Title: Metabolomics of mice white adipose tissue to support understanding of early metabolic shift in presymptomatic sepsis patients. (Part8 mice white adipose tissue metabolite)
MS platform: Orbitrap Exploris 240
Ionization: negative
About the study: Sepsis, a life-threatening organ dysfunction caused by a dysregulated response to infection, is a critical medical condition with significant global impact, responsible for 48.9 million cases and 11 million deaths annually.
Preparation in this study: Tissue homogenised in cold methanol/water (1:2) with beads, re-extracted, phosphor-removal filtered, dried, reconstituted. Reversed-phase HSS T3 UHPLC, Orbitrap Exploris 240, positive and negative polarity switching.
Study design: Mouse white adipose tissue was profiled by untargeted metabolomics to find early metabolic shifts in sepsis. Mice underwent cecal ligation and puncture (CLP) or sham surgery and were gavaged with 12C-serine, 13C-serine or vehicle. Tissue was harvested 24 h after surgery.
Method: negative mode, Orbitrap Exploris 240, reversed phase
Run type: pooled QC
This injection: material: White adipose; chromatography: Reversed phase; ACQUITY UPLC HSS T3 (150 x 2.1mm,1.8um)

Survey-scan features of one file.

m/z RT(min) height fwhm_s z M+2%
421.223 7.08 4.4e4 3 - -
565.322 7.08 3.9e4 3 - -
392.183 7.08 3.6e4 3 - -
448.242 7.08 3.3e4 3 - -
285.080 7.09 7.1e4 3 - -
441.309 7.09 4.3e4 3 - -
825.420 7.10 1.5e5 3 2 -
230.986 7.10 1.1e5 3 - -
255.087 7.10 7.0e4 3 - -
561.254 7.10 5.1e4 4 - -
175.098 7.10 4.5e4 3 - -
134.895 7.10 4.4e4 6 - -
257.103 7.11 3.6e4 3 - -
493.267 7.11 3.4e4 3 - -
102.934 7.12 5.0e4 5 - -
711.442 7.12 3.3e4 3 - -
200.129 7.13 5.4e4 3 - -
253.145 7.15 4.9e4 3 - -
844.404 7.15 4.5e4 3 - -
243.124 7.16 7.6e4 5 - -
213.015 7.16 4.3e4 4 - -
356.255 7.17 1.4e5 7 1 -
372.214 7.17 1.3e5 3 - -
498.330 7.17 9.5e4 3 1 -
343.140 7.17 5.8e4 3 - -
486.207 7.17 4.1e4 3 - -
193.051 7.17 3.3e4 5 - -
470.249 7.18 5.9e4 7 - -
415.235 7.19 1.0e5 3 - -
376.224 7.19 1.0e5 5 - -
398.191 7.19 8.4e4 3 - -
195.103 7.19 6.6e4 3 - -
151.113 7.19 5.7e4 2 - -
390.240 7.20 2.0e5 5 - -
504.233 7.20 5.4e4 3 - -
335.111 7.21 5.5e4 3 - -
375.166 7.23 4.4e4 4 - -
183.005 7.25 1.4e5 3 - -
167.108 7.25 8.0e4 5 - -
102.934 7.25 5.2e4 7 - -
294.982 7.25 4.4e4 2 - -
230.986 7.25 3.9e4 3 - -
175.098 7.25 3.8e4 3 - -
205.035 7.25 3.5e4 32 - -
271.119 7.25 3.2e4 4 - -
185.082 7.26 1.6e5 5 - -
360.239 7.26 5.5e4 3 - -
121.029 7.26 4.8e4 8 - -
301.931 7.27 1.5e5 4 - -
249.032 7.27 1.2e5 3 - -
243.124 7.27 7.8e4 6 - -
391.243 7.27 4.5e4 3 - -
265.974 7.27 3.3e4 4 - -
281.010 7.28 5.8e4 3 - -
410.896 7.28 5.4e4 4 - -
307.968 7.28 4.7e4 3 - -
384.001 7.28 4.5e4 3 - -
289.906 7.28 4.2e4 3 - -
322.941 7.28 4.0e4 4 - -
247.963 7.28 3.9e4 5 - -
125.097 7.29 2.1e5 3 - -
242.038 7.29 1.4e5 3 - -
287.044 7.29 1.3e5 3 - -
225.008 7.29 1.1e5 3 - -
243.036 7.29 9.3e4 3 - -
209.080 7.29 8.8e4 3 - -
287.023 7.29 8.8e4 3 - -
332.020 7.29 7.2e4 3 - -
299.096 7.29 6.3e4 4 - -
277.016 7.29 6.0e4 3 - -
255.124 7.29 4.9e4 5 - -
276.994 7.29 4.5e4 3 - -
270.020 7.29 4.2e4 3 - -
329.927 7.30 1.9e5 3 1 47
355.010 7.30 4.8e4 3 - -
337.961 7.30 4.5e4 3 - -
155.071 7.31 4.5e4 3 - -
255.070 7.32 6.2e4 5 - -
362.031 7.32 4.3e4 3 - -
348.051 7.33 1.3e5 3 - -
338.023 7.33 7.0e4 3 - -
271.166 7.33 6.2e4 3 - -
275.150 7.33 3.8e4 3 - -
145.087 7.35 8.7e4 3 - -
225.113 7.35 4.1e4 3 - -
303.145 7.36 6.4e4 3 - -
301.006 7.37 3.4e4 11 - -
415.954 7.38 1.2e5 3 - -
300.026 7.38 9.1e4 3 - -
301.023 7.38 5.9e4 3 - -
375.024 7.38 3.4e4 3 - -
357.196 7.39 9.5e4 3 - -
371.255 7.39 8.2e4 3 - -
199.098 7.39 3.6e4 6 - -
389.182 7.39 3.4e4 3 - -
255.062 7.40 1.0e5 3 - -
225.025 7.41 1.9e5 3 - -
287.198 7.41 1.9e5 3 - -
625.430 7.41 1.5e5 3 1 -
357.966 7.41 1.4e5 3 - -
